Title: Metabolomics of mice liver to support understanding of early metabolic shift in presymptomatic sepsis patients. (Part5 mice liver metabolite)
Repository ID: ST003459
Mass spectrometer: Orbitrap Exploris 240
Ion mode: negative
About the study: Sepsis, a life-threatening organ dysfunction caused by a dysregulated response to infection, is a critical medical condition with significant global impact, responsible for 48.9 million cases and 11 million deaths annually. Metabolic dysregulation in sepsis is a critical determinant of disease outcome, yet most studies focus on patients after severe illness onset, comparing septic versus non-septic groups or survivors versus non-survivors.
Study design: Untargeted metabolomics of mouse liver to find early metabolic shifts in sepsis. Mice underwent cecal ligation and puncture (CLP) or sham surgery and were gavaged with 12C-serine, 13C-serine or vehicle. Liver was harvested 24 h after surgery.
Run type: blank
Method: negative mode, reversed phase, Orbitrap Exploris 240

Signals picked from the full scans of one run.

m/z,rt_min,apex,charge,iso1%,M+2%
464.803,13.57,3.5e4,-,-,-
533.808,13.57,2.7e4,-,-,-
203.074,13.57,2.7e4,-,-,-
454.135,13.57,2.5e4,-,-,-
474.781,13.58,3.9e4,-,-,-
463.890,13.58,3.9e4,-,-,-
517.779,13.58,3.4e4,-,-,-
227.887,13.58,3.0e4,-,-,-
191.843,13.58,2.9e4,-,-,-
446.833,13.58,2.4e4,-,-,-
102.934,13.60,9.6e4,-,-,-
270.971,13.60,4.8e4,-,-,-
284.878,13.60,3.4e4,-,-,-
202.929,13.60,2.8e4,-,-,-
100.936,13.60,2.6e4,-,-,-
304.915,13.61,4.6e4,-,-,-
328.891,13.61,3.6e4,-,-,-
199.887,13.61,3.3e4,-,-,-
342.825,13.61,2.8e4,-,-,-
256.921,13.61,2.6e4,-,-,-
541.824,13.62,3.5e4,-,-,-
166.994,13.63,3.7e4,-,-,-
518.831,13.63,3.4e4,-,-,-
181.907,13.63,3.3e4,-,-,-
397.139,13.63,3.1e4,-,-,-
550.800,13.64,4.5e4,-,-,-
437.814,13.64,4.2e4,-,-,-
215.862,13.64,3.0e4,-,-,-
398.887,13.64,2.8e4,-,-,-
340.203,13.64,2.5e4,-,-,-
519.778,13.65,4.7e4,-,-,-
418.846,13.65,3.6e4,-,-,-
526.810,13.65,3.3e4,-,-,-
147.939,13.65,3.1e4,-,-,-
336.846,13.65,3.0e4,-,-,-
344.864,13.65,2.6e4,-,-,-
184.890,13.66,4.8e4,-,-,-
524.775,13.66,4.3e4,-,-,-
355.849,13.66,3.4e4,-,-,-
450.843,13.66,3.4e4,-,-,-
